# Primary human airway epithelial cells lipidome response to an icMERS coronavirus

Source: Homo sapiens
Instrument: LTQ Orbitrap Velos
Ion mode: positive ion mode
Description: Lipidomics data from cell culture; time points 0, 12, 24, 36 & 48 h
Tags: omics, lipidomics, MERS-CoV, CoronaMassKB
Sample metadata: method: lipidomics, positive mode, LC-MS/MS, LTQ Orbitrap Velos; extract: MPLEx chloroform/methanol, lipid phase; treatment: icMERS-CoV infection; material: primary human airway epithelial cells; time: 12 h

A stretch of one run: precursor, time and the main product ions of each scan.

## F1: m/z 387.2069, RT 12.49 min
370.2433 58
369.1994 187
355.2267 36
332.0544 30
331.1863 999
326.2463 24
313.2499 46
285.3186 41
283.1483 25
229.1927 30

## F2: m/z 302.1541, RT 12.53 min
285.1985 156
284.1977 999
275.3015 32
267.2364 20
241.3040 50

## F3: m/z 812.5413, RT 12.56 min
794.6331 53
726.5918 30
725.5732 999
714.6678 475
645.7858 58
627.6981 571
605.6450 909
528.3184 28
454.3315 62
207.9552 725

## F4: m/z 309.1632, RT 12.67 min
291.2009 373
277.1527 286
263.1915 57
253.0912 666
231.1054 999
221.0796 379
217.1079 84
205.0583 408
193.0842 58
105.0249 89

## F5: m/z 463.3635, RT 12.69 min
455.1189 173
446.2741 999
445.2945 884
427.3104 93
407.2318 223
405.2924 104
403.1443 177
376.3644 349
375.3165 88
343.1430 106

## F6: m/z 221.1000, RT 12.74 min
203.1545 295
193.1946 150
191.1770 31
179.2017 131
165.1203 999
163.1895 59
151.1976 75
149.0419 47
143.0823 403
117.1593 169

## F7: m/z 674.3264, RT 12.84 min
657.5727 867
656.5275 720
646.5632 999
639.5662 286
630.3726 199
616.6199 373
615.6546 515
614.5977 634
561.5880 214
391.3806 200

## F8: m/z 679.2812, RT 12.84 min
647.4884 90
540.3867 112
476.0042 60
388.2584 124
351.1350 999
263.2814 60
255.0110 72
211.0964 66
184.0729 85
140.1431 469

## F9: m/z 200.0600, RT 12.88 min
183.1618 29
182.2221 155
181.1807 50
163.1859 29
159.0510 55
158.1074 999
140.1495 160
100.1126 22

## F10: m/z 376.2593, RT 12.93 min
359.2954 235
358.2932 999
344.3285 118
341.2732 138
331.2872 262
330.3413 85
302.3166 129
293.2458 274
256.1107 193
209.2085 170

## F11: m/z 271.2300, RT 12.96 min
254.2512 90
253.2245 999
243.2086 128
235.2401 518
225.2765 96
217.2755 138
215.1323 304
197.1072 142
171.1541 132
141.1010 87

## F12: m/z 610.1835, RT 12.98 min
418.9949 101
415.0360 104
400.9846 117
355.0695 999
299.0615 260
285.0094 387
281.0509 125
239.0946 196
221.0840 270
149.0447 194

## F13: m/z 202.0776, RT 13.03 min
185.1669 303
184.1720 999
172.0940 35
160.9723 190
160.1223 105
159.1843 123
142.0706 374
141.1524 378
131.1681 33
102.0719 30

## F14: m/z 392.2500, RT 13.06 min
392.2528 361
374.2432 466
308.1970 999
307.1844 172
306.1812 50
290.1838 34
207.1125 41

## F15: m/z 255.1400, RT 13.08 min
237.2148 999
219.2191 424
209.1236 118
195.2471 283
191.2211 83
177.0993 158
161.0821 92
151.0930 198
137.1647 51
105.0449 66

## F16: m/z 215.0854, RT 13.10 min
197.2010 999
196.1887 57
187.2093 140
183.2033 51
174.0709 71
169.1129 174
155.0834 312
128.9778 56
113.9915 42
113.0999 64

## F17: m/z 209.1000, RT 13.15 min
191.2398 999
181.1200 97
167.1328 55
163.1109 96
151.1551 68
149.1829 68
139.1442 59
131.0828 173
130.1090 135
115.1462 93

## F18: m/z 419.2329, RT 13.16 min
410.8558 151
402.2494 223
401.2461 999
387.2064 85
363.1518 101
361.3064 94
359.1878 108
335.1750 116
297.2108 229
275.2471 101

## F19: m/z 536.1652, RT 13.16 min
415.0360 415
359.0282 157
344.9759 205
341.0176 68
299.0614 999
281.0509 489
223.0633 85
221.0840 92
167.0553 160
149.0447 483

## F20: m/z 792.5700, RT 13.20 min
792.5688 70
775.6752 57
774.7267 41
694.7371 20
607.6994 999
606.7457 195
605.7520 125

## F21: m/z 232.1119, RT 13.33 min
225.2063 545
215.9764 249
215.1043 258
214.1805 999
189.0907 888
175.1755 199
173.1310 222
161.1249 589
147.0161 286
144.0782 393

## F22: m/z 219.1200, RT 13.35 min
202.0877 119
201.1898 999
191.1394 172
178.0788 144
177.1038 349
173.2017 366
159.0687 183
149.0901 348
135.1180 202
121.1629 110

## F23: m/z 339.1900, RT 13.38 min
321.2299 999
311.1830 114
293.2006 73
279.2321 89
261.2469 154
243.2036 76
219.1307 169
217.1377 186
207.2018 60
105.0435 189

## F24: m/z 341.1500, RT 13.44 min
323.1783 999
263.1496 105
247.1761 239
245.0945 178
223.1566 73
221.0917 521
219.0969 876
167.1479 86
117.1122 55
105.0028 148

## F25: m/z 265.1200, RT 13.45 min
247.1797 759
229.2589 137
223.0543 975
219.2775 90
209.1589 89
207.1733 69
161.1473 61
147.0115 236
145.0697 80
105.0344 999

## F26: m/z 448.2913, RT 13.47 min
432.2490 78
431.4563 264
430.2589 557
390.2883 999
364.2939 349
345.2747 248
328.2751 79
326.1750 135
281.0842 446
239.1573 240

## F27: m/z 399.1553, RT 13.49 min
381.3042 167
343.1809 999
299.2168 75
279.1127 61
277.2334 65
265.1477 70
263.1393 314
262.1404 70
255.1941 76
247.1898 38

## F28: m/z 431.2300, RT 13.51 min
414.2824 185
413.2848 999
395.3054 377
375.1407 105
343.0176 199
320.9321 749
318.9401 334
311.1577 189
309.1717 244
293.2157 134

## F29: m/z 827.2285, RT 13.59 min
809.5945 457
795.5309 287
769.4388 336
740.6848 569
739.7067 520
729.8356 440
705.6077 334
642.8329 999
641.6106 274
207.9836 422

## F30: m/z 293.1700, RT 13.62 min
275.2032 999
265.2831 137
247.2145 101
237.1576 347
233.1629 107
215.2152 75
173.1569 76
149.1093 205
127.1178 381
109.1020 363

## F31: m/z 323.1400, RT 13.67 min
305.2466 999
295.1560 921
291.2391 90
287.3235 65
245.1400 942
231.2583 60
219.1423 355
205.1963 83
167.1336 153
105.0809 234

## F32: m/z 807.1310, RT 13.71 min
789.6233 999
788.5964 274
763.4056 208
747.0916 231
720.7299 455
719.6483 822
706.3553 215
701.7379 256
621.0531 189
371.2212 359

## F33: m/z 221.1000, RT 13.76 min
203.1886 884
193.1336 387
179.2245 186
177.1805 223
165.1825 788
163.1082 133
151.0964 269
149.1148 466
143.1149 999
117.1590 763

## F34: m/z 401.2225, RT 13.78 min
384.2116 109
383.3039 999
365.3550 208
355.2495 138
345.2122 354
289.2400 135
279.1087 224
275.1786 146
265.1378 152
264.0753 148

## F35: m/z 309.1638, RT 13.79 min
291.2739 288
277.2644 38
273.2490 67
231.1352 999
217.1277 34
205.1247 390
193.0259 33
117.1521 41
109.1367 33
105.0866 54

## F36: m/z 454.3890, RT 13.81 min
437.2539 39
436.3955 999
418.4049 278
401.3952 358
383.3610 114
365.2997 27

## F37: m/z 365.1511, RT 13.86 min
347.2460 999
337.2913 96
333.1270 228
323.3678 83
319.3420 120
307.3479 297
305.2091 107
245.1957 170
243.2323 91
239.2245 91

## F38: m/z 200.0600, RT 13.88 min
183.1255 52
182.0988 113
181.2191 68
171.0874 27
167.2165 21
159.1156 60
158.1677 999
140.1529 178

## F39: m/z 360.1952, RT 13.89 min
343.1724 565
342.2144 999
327.2090 104
325.1699 342
315.2223 54
304.2039 81
240.0875 185
222.1399 51
208.1333 145
205.1139 61

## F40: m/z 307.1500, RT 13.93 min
289.2582 999
271.1109 346
231.2791 176
229.1174 678
193.2443 227
149.1900 154
137.1354 127
123.1003 220
109.1339 278
97.1305 152

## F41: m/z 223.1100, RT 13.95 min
207.1071 60
205.1486 490
177.0587 109
153.1089 71
151.1129 48
139.0980 80
129.1020 115
107.0738 65
105.0003 999
95.0805 71

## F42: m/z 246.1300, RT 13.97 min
229.1623 999
218.2474 369
211.2245 129
203.1938 562
200.1493 184
188.2213 240
183.2381 173
151.0670 182
149.0437 150
123.1375 348

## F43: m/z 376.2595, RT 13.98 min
359.2242 410
358.2784 999
344.3655 77
341.2544 158
316.2002 78
302.2950 98
293.3308 298
292.3407 532
256.2135 164
209.1891 85

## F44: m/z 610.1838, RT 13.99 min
418.9951 188
400.9848 213
355.0697 999
344.9763 160
299.0616 492
285.0096 969
281.0512 251
239.0948 353
221.0842 473
149.0448 446

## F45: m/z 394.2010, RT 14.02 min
377.2901 999
376.2941 853
375.2671 193
359.2303 65
358.3017 64
338.2967 80
310.3290 73
309.1969 88
197.0875 68
105.0209 130

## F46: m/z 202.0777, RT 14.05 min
185.1714 214
184.1628 999
178.1479 40
174.0513 58
160.9598 38
160.1763 98
158.0672 37
156.0036 43
142.0520 267
141.0026 575

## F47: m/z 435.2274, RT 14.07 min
417.3033 45
376.2586 107
334.2020 56
210.9494 124
208.1114 67
149.0597 57
117.0701 49
109.1011 78
105.0335 125
98.9842 999

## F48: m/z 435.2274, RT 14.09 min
418.2683 277
417.2953 999
399.3452 190
379.2515 125
377.3474 191
375.2970 211
373.4053 147
324.9113 179
323.0318 362
321.0160 162

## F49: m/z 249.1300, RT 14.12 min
231.1334 999
230.2751 102
221.2097 105
207.1548 74
193.0916 342
192.0691 74
191.1632 93
171.0410 116
132.0991 208
105.0767 197

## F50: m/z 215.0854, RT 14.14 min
197.2135 999
187.2105 443
179.2203 399
173.2208 231
171.0923 186
159.0595 175
158.0696 219
155.1124 515
140.9083 118
105.1089 516

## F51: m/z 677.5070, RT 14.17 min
645.5823 147
643.6009 196
630.6138 130
572.5487 189
565.4660 525
556.5774 48
538.4604 999
474.4915 212
473.5087 54
426.2816 48

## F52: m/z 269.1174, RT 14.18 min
251.2061 999
233.2254 888
223.2443 101
191.1875 188
177.2297 89
149.1584 92
137.1405 224
127.0779 263
123.1057 291
109.1031 319

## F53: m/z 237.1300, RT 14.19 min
220.0152 46
219.1495 999
209.2023 46
195.0524 248
193.1270 56
191.2186 31
181.1209 43
179.1256 40
117.0914 36
105.0480 189

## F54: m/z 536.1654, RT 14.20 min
415.0363 424
359.0285 154
344.9762 187
341.0176 66
299.0617 999
281.0511 499
223.0635 89
221.0842 93
167.0554 156
149.0448 444

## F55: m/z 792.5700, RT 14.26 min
775.7355 50
774.7296 46
608.7046 36
607.7504 999
606.6954 203
605.6481 134

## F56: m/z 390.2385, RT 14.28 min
372.1893 42
362.2928 48
307.1607 191
306.2033 999
223.0508 36

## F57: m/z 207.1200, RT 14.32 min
179.1066 26
161.1660 25
149.1456 35
129.0551 999
119.1049 25
91.0612 165

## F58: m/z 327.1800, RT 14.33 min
309.1982 999
253.2784 76
249.1628 315
231.1349 208
223.1019 177
221.1278 135
207.1549 500
205.0840 360
183.1233 74
105.0430 390

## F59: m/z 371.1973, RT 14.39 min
355.1280 66
354.2605 41
353.2088 390
335.2426 39
325.2532 54
315.1508 999
259.1619 58
253.1533 82
252.2061 55
249.1861 45

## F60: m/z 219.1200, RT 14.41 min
201.9941 81
201.1419 785
191.1095 228
177.2197 286
173.1777 149
163.1113 999
161.1737 102
159.0459 277
149.1044 485
135.0409 739

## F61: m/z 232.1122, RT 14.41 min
232.1118 999
217.0968 9
216.0932 28
203.1428 9
190.1307 9
189.1273 30
176.1149 12
175.1118 39
161.0961 17
147.0804 16

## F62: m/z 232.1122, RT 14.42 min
215.0797 822
214.1730 655
189.1328 488
176.1091 576
175.2017 999
172.0350 302
150.0721 275
136.0367 376
135.0732 395
110.1055 392

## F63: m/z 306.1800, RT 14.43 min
292.2621 93
289.2561 254
288.2885 999
260.2694 70
250.1531 88
234.1855 130
232.1705 100
223.1690 592
222.1506 428
184.1564 209

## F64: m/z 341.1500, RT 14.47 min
323.1915 999
295.1875 107
263.1257 129
247.1361 136
245.2107 100
237.0808 996
222.1209 390
221.0867 414
219.1192 374
105.0390 217

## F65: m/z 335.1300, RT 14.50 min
318.2460 102
317.2453 999
307.2529 112
293.2627 63
277.2622 127
275.1603 68
257.1490 186
231.1848 104
195.2097 128
191.1174 66

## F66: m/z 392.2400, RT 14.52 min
374.3200 988
364.3754 32
363.3740 54
309.1710 97
308.2191 676
307.2414 999
306.2479 280
290.2288 149
289.2397 101
224.1013 28

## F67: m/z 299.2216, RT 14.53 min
281.1734 999
271.3087 496
243.1280 259
221.0403 524
215.1619 383
187.0704 716
169.0197 967
129.0316 610
111.0704 609
105.0714 369

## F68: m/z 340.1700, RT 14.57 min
323.2075 196
322.2066 999
313.1911 270
312.2434 190
284.1236 446
283.1473 122
248.1886 182
220.1071 856
219.1096 550
204.0680 560

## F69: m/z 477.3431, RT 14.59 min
460.2670 171
459.2580 335
445.3449 32
441.3156 64
421.2257 53
419.2953 33
417.2033 61
390.2555 999
376.2518 55
102.0772 45

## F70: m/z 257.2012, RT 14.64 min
240.1710 188
239.1582 999
229.1167 206
225.1046 194
221.2351 269
215.0385 245
211.0493 279
201.1329 272
197.1539 336
187.0857 231

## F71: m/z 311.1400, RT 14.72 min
293.2534 999
283.3144 95
275.2870 203
233.1352 346
207.1198 200
205.2110 126
191.2101 58
167.2080 54
123.1553 82
105.0522 99

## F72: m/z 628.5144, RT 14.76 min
611.4572 44
610.4014 45
517.0770 42
516.4533 999
515.5015 60
489.4585 264
474.5305 56
140.1156 30

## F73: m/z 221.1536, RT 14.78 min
204.1061 78
203.1727 999
193.1391 61
179.1290 99
175.1234 45
165.1275 199
151.1457 209
147.1360 139
133.1205 54
117.0566 63

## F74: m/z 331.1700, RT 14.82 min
313.2027 999
295.2354 813
275.2437 136
253.2108 101
211.1007 566
210.1076 227
209.1230 174
207.2054 108
133.1345 115
117.1016 185

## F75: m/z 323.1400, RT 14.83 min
305.2137 852
295.1500 650
287.2134 127
267.1212 82
245.1320 999
231.1903 72
219.1220 171
217.1205 73
167.0686 115
105.0376 73

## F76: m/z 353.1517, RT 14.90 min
353.1545 553
336.2316 125
335.2370 999
325.1993 96
307.2821 84
295.2027 73
249.1466 94
233.1029 171
231.1729 188
105.0101 120

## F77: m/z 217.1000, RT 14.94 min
199.1303 999
189.1550 467
176.0489 395
175.0654 305
173.0724 211
161.1668 432
157.9750 441
157.1380 977
155.1587 191
133.1184 209

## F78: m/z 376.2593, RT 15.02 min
359.1662 522
358.2112 999
344.3228 64
341.2647 197
331.2689 96
330.2226 60
320.1275 73
302.2596 92
293.1725 192
292.1035 80

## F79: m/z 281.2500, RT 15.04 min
264.2473 61
263.2656 999
245.2478 179
235.2213 97
225.1909 46
223.1176 53
221.2006 60
207.1360 80
161.1116 254
105.0243 51

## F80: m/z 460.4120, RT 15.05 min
443.2704 134
442.2836 255
404.2306 132
403.3661 39
349.3706 43
348.3176 999
347.2953 54
340.1866 49
321.2880 253
140.1474 109

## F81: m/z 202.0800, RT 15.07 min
202.2066 9
202.1172 8
202.0778 999
202.0479 6
202.0405 6
202.0314 6
201.2047 102
201.1286 8
201.1032 10
201.0699 49

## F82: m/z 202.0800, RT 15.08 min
185.0890 795
184.1795 999
167.2023 137
161.0156 235
160.0912 133
159.0870 319
158.0890 99
156.1918 106
142.0608 756
130.9748 146

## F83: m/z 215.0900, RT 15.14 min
198.0715 174
197.1081 999
187.2123 319
171.1443 81
169.1652 295
158.9872 317
158.0455 99
155.1189 451
127.1458 281
99.0903 96

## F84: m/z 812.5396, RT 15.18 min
794.6133 73
726.4603 29
725.6101 999
714.6719 411
645.8052 75
627.6263 614
605.6327 839
528.4067 37
454.3275 47
207.9466 829

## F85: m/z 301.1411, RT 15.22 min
284.3498 162
283.1920 999
259.2346 155
257.2448 116
255.2248 176
245.1256 219
241.1792 155
217.2116 115
205.1835 164
149.0722 121

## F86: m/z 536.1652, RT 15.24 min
415.0363 460
359.0284 162
344.9760 205
299.0617 999
281.0511 532
239.0947 75
223.0635 96
221.0841 86
167.0554 156
149.0448 457

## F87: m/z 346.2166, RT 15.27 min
329.2049 188
328.2222 692
311.2092 637
268.1655 91
252.1767 999
251.2007 285
250.1911 93
234.1340 120
233.1512 94
207.1305 674

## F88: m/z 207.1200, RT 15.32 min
207.1170 999
179.0856 25
129.0700 542
91.0544 804

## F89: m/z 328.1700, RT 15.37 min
311.3083 185
310.2728 999
250.1489 193
249.1890 95
210.1176 439
209.1746 403
208.1127 551
207.1945 211
206.1613 137
105.1001 134

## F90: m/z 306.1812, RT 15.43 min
289.2540 276
288.2364 789
287.3004 130
262.2272 117
249.2674 93
234.1528 71
223.1107 999
222.1244 430
186.0976 89
184.2216 204

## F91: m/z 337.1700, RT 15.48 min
319.2890 999
309.3359 73
301.3692 233
281.1769 74
277.2379 77
263.2569 65
259.1616 180
209.2390 80
191.2014 86
177.1904 74

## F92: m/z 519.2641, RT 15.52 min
483.3428 569
456.3186 209
419.2306 999
383.2540 189
379.2022 167
351.1365 117
279.0991 109
184.1694 105
136.0524 430
100.0758 136

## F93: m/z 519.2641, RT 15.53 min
502.4926 206
501.3413 227
487.4361 46
483.4098 999
419.2985 230
399.3465 50
383.2115 97
351.2675 90
279.1038 70
263.2058 48

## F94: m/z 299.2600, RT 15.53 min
281.1323 447
271.2054 113
243.1385 80
221.0960 999
215.1432 101
215.1064 134
203.0854 464
193.1007 102
181.0645 110
105.0335 408

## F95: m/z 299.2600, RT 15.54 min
282.3494 470
281.2505 999
271.2396 332
243.1157 470
239.1048 143
221.0917 423
215.1433 189
203.1732 153
199.1175 353
105.1089 169

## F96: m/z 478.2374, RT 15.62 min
469.7986 43
461.2311 999
460.4456 219
459.3717 91
443.3230 36
391.2776 309
390.4348 30
341.2612 32

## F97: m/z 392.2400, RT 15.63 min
392.2444 999
388.4148 13
374.2424 34
309.1690 21
308.1865 547
307.1840 287
306.1821 94
290.1833 16
222.8607 13
164.0623 11

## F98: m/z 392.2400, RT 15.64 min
374.2959 782
364.2794 49
363.3069 45
309.1907 118
308.2203 913
307.2328 999
306.2166 271
290.2128 227
289.2215 107
224.1754 29

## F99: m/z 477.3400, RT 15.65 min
460.3188 151
459.2398 368
441.2818 27
421.2705 27
419.3805 57
417.3160 52
403.2728 34
391.0880 31
390.2514 999
355.1996 35

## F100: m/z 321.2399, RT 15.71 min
304.2265 77
303.2378 999
294.2073 96
285.2438 135
275.2523 85
263.2402 116
243.1216 653
229.1283 114
217.0919 440
117.1363 87
